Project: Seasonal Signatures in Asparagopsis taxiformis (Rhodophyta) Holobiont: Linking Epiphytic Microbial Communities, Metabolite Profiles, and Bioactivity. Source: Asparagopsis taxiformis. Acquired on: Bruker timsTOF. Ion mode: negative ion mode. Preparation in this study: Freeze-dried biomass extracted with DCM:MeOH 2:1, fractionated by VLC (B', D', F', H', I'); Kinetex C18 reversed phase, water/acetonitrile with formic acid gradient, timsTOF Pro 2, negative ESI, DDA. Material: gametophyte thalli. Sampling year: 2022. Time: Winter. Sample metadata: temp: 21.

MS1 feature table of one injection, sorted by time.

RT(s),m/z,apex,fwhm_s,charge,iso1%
372,652.5102,4.6e3,5,-,-
372,450.6833,4.1e3,6,-,-
374,206.1552,5.9e3,7,-,-
374,550.7762,3.9e3,8,-,-
375,313.1579,7.8e3,11,1,22
376,235.1216,1.6e4,6,-,-
376,221.1548,1.1e4,6,-,-
376,153.1287,3.8e3,6,-,-
378,315.2543,1.8e4,7,1,21
378,363.0216,5.9e3,6,-,-
378,292.1922,5.6e3,6,-,-
381,223.0284,9.2e3,6,-,-
381,239.0597,3.9e3,6,-,-
382,294.9042,4.7e3,129,-,-
384,188.9396,1.3e4,170,-,-
384,228.9322,7.0e3,132,-,-
386,206.9502,5.5e3,137,-,-
386,334.8965,4.7e3,88,-,-
387,122.9677,5.4e3,169,-,-
389,205.1235,5.0e3,7,-,-
389,596.7459,4.3e3,16,-,-
390,277.1845,5.6e3,18,-,-
390,208.8293,5.6e3,87,-,-
393,734.9547,8.5e3,17,1,28
396,124.9244,2.1e5,7,-,-
396,126.9221,1.9e5,7,-,-
396,140.9380,1.9e5,7,1,2
396,138.9401,1.9e5,7,-,-
396,446.7095,8.3e4,7,1,7
396,386.6885,7.6e4,7,1,5
396,432.6941,7.3e4,7,1,5
396,444.7117,5.9e4,7,-,-
396,384.6904,4.9e4,7,-,-
396,430.6961,4.6e4,7,-,-
396,450.7057,1.4e4,7,-,-
396,442.7138,1.3e4,7,-,-
396,428.6982,1.3e4,7,-,-
396,382.6928,1.2e4,7,-,-
396,390.6841,1.2e4,7,-,-
396,436.6902,1.2e4,7,-,-
396,684.4377,4.7e3,7,-,-
396,682.4400,4.1e3,7,-,-
396,226.8347,4.0e3,14,-,-
398,445.1870,3.7e4,9,1,28
398,466.6149,3.3e4,9,-,-
398,468.6126,3.3e4,9,-,-
398,464.6170,1.6e4,9,-,-
398,470.6107,1.6e4,9,-,-
398,276.8194,9.4e3,12,-,-
398,274.8215,8.1e3,12,-,-
398,363.0214,6.5e3,7,-,-
398,228.8331,6.3e3,12,-,-
398,206.8314,5.6e3,86,-,-
400,418.6612,4.3e4,59,1,4
400,265.1484,2.4e4,8,-,-
400,297.1537,2.0e4,11,1,20
400,416.6632,1.4e4,59,-,-
400,214.8353,1.1e4,13,-,-
400,894.2881,6.2e3,8,-,-
400,892.2902,5.6e3,8,-,-
400,890.2928,4.7e3,8,-,-
400,896.2848,3.9e3,8,-,-
402,240.7520,1.5e5,7,-,-
402,238.7540,1.5e5,7,-,-
402,586.5192,1.4e5,7,-,-
402,584.5212,1.1e5,7,-,-
402,588.5170,1.1e5,7,-,-
402,424.6682,5.8e4,7,-,-
402,236.7561,5.0e4,7,-,-
402,242.7500,4.8e4,7,-,-
402,582.5233,4.4e4,7,-,-
402,590.5151,4.0e4,7,-,-
402,426.6661,3.6e4,7,-,-
402,344.7596,3.1e4,7,-,-
402,346.7576,3.0e4,7,-,-
402,216.8333,1.9e4,15,-,-
402,112.9858,1.2e4,13,-,-
402,442.6788,1.2e4,7,-,-
402,504.5939,1.1e4,7,-,-
402,506.5927,1.1e4,7,-,-
402,218.8314,1.0e4,15,-,-
402,342.7619,9.4e3,7,-,-
402,428.6639,9.1e3,7,-,-
402,348.7556,9.0e3,7,-,-
402,440.6808,8.9e3,7,-,-
402,444.6775,8.2e3,7,-,-
402,502.5950,5.8e3,7,-,-
402,634.5051,4.0e3,10,-,-
405,858.8365,3.5e4,17,1,24
405,938.7624,7.2e3,16,1,21
405,986.7482,5.8e3,13,-,-
405,291.2005,5.1e3,10,-,-
406,288.7381,8.0e3,88,-,-
409,286.7401,1.7e4,80,-,-
409,750.9065,1.7e4,7,1,23
409,211.1343,1.0e4,6,-,-
409,832.8306,6.6e3,8,-,-
409,269.2129,5.6e3,8,-,-
409,830.8319,4.3e3,8,-,-
409,880.8179,4.3e3,14,-,-
411,594.9638,4.3e3,6,-,-
412,284.7421,9.3e3,79,-,-
414,311.1692,6.4e4,8,1,17
414,351.1615,4.8e3,8,-,-
417,332.7284,1.6e4,20,-,-
417,380.7146,1.2e4,18,-,-
417,309.1745,8.0e3,7,-,-
418,240.7520,4.1e4,7,-,-
418,238.7540,3.9e4,8,-,-
418,236.7562,1.3e4,7,-,-
418,242.7497,1.2e4,8,-,-
418,468.6456,8.2e3,19,-,-
418,464.6497,7.7e3,21,-,-
418,591.0483,5.7e3,9,-,-
418,584.5050,5.5e3,4,-,-
418,582.5054,4.8e3,5,-,-
418,664.4297,4.1e3,5,-,-
419,466.6477,1.7e4,20,-,-
419,334.7264,1.6e4,22,-,-
419,666.4270,4.3e3,4,-,-
419,305.2159,4.2e3,11,-,-
421,424.7370,8.2e3,6,-,-
421,422.7385,7.8e3,6,-,-
422,344.8283,1.8e4,7,-,-
424,199.1707,4.7e4,5,1,15
424,419.1071,5.6e3,6,-,-
425,353.2012,4.5e3,6,-,-
425,269.2126,4.2e3,9,-,-
426,297.2442,3.1e4,8,1,20
428,470.7255,2.8e4,7,-,-
429,325.1850,6.1e4,8,1,20
429,714.9294,1.5e4,17,1,24
429,794.8551,1.5e4,16,1,22
432,293.1790,1.2e4,6,-,-
432,340.7238,4.3e3,12,-,-
432,338.7254,4.3e3,11,-,-
433,352.7504,6.2e3,6,-,-
434,350.7527,6.0e3,7,-,-
435,343.1918,1.9e4,6,1,21
436,384.6731,1.8e4,9,-,-
437,382.6751,1.2e4,10,-,-
437,386.6715,1.0e4,9,-,-
437,842.8413,5.0e3,15,-,-
438,295.2284,1.0e4,10,1,21
439,436.6682,4.4e3,5,-,-
443,339.2005,4.4e4,7,1,22
446,225.1862,5.9e3,6,-,-
449,337.2058,5.3e3,4,-,-
450,162.8412,6.8e3,7,-,-
450,252.8333,5.2e3,6,-,-
451,213.1864,1.1e4,6,-,-
454,276.7996,2.7e4,15,-,-
454,796.8707,1.0e4,9,1,25
454,844.8576,6.2e3,10,1,24
454,280.8284,5.2e3,10,-,-
455,716.9442,3.3e4,9,1,21
455,738.9267,5.5e3,10,-,-
456,496.6894,4.1e3,5,-,-
458,473.2824,1.4e4,6,1,26
459,297.2439,4.0e4,7,1,20
459,345.2474,4.5e3,8,-,-
460,399.1519,4.3e3,7,-,-
460,401.1496,4.1e3,7,-,-
464,876.8018,8.2e3,12,1,25
466,299.2021,3.8e4,6,1,22
467,874.8668,6.2e3,17,-,-
469,746.9548,1.6e4,14,1,22
469,782.9317,1.1e4,14,1,25
469,289.0099,9.3e3,6,-,-
470,826.8811,1.3e4,14,1,26
471,447.1381,2.3e4,8,1,21
471,425.1563,1.1e4,7,1,26
471,487.1306,6.7e3,8,-,-
471,553.1020,4.4e3,10,-,-
472,233.1551,3.0e4,6,1,15
472,423.0584,8.4e3,6,1,34
472,609.0146,4.4e3,7,-,-
472,184.8638,4.3e3,24,-,-
472,784.9298,4.1e3,14,-,-
473,239.2021,1.0e4,6,-,-
478,255.2334,4.8e4,9,1,17
481,227.2020,9.5e5,6,1,15
482,353.7784,5.6e3,6,-,-
482,351.7807,5.6e3,6,-,-
483,423.0581,9.4e3,7,1,32
484,840.8257,5.5e4,7,1,24
484,876.8021,8.4e3,8,1,26
484,968.7376,4.6e3,7,-,-
484,920.7531,4.5e3,7,-,-
484,922.7506,4.4e3,7,-,-
486,242.7905,4.0e3,33,-,-
487,740.9446,4.5e3,8,-,-
488,250.1453,1.9e4,6,-,-
490,431.6892,6.8e3,5,-,-
490,429.6914,5.5e3,4,-,-
490,433.6870,4.1e3,5,-,-
492,624.4980,7.4e3,7,-,-
492,622.5003,5.6e3,7,-,-
492,626.4960,5.3e3,7,-,-
495,323.8858,4.7e3,6,-,-
